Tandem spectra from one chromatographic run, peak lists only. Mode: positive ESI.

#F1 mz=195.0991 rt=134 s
# 25-100%
93.070 / 107.046 / 123.044 / 135.047 / 138.068 / 149.057 / 149.132 / 186.036 / 195.101
# 5-25%
121.026

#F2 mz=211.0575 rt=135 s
# 25-100%
211.059
# 5-25%
95.070 / 105.047 / 116.967 / 125.964 / 164.956 / 172.018 / 184.124 / 193.093 / 204.972

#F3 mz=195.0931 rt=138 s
# 25-100%
138.065 / 195.092
# 5-25%
105.029 / 107.048 / 121.027 / 131.973 / 135.043 / 136.076 / 158.048 / 179.101

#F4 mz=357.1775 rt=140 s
# 25-100%
105.033 / 133.058 / 180.066 / 197.126
# 5-25%
87.050 / 106.035 / 165.043 / 207.027 / 311.111 / 323.055

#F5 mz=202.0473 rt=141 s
# 25-100%
202.047
# 5-25%
105.033 / 111.038 / 132.042 / 137.032 / 142.054 / 144.025 / 159.969 / 179.000 / 191.069

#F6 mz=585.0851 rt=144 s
# 25-100%
105.033 / 174.021 / 192.031 / 202.047 / 218.012 / 224.030 / 254.036 / 397.067 / 415.086 / 442.051

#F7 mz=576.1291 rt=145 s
# 25-100%
174.021 / 192.033 / 210.046 / 254.033 / 397.069 / 415.083 / 416.087
# 5-25%
193.039 / 195.089 / 236.023

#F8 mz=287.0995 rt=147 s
# 25-100%
280.999 / 287.103
# 5-25%
85.084 / 98.974 / 155.081 / 166.956 / 176.982 / 185.115 / 242.989 / 285.203

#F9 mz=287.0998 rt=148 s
# 25-100%
287.102
# 5-25%
105.980 / 199.032 / 203.032 / 226.972 / 261.074 / 267.040 / 281.002 / 285.128 / 285.187

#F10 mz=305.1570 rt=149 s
# 25-100%
305.159
# 5-25%
110.843 / 121.049 / 124.088 / 147.081 / 171.106 / 199.032 / 240.173 / 257.142 / 265.006

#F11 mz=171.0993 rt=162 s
# 25-100%
97.066 / 125.096 / 171.099
# 5-25%
84.958 / 101.019 / 124.116 / 144.977 / 150.011 / 152.082 / 165.000

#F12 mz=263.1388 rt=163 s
# 25-100%
263.141
# 5-25%
86.096 / 123.079 / 135.044 / 145.055 / 168.090 / 197.113 / 216.137 / 217.138 / 239.029

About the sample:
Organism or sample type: Homo sapiens
Mass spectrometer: maXis 4G
Preparation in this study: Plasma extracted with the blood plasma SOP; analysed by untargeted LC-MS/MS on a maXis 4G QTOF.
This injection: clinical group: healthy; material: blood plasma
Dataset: Nobel twin study blood plasma
Tags: blood, serum, twins, NAFLD, Cirrhosis
MassIVE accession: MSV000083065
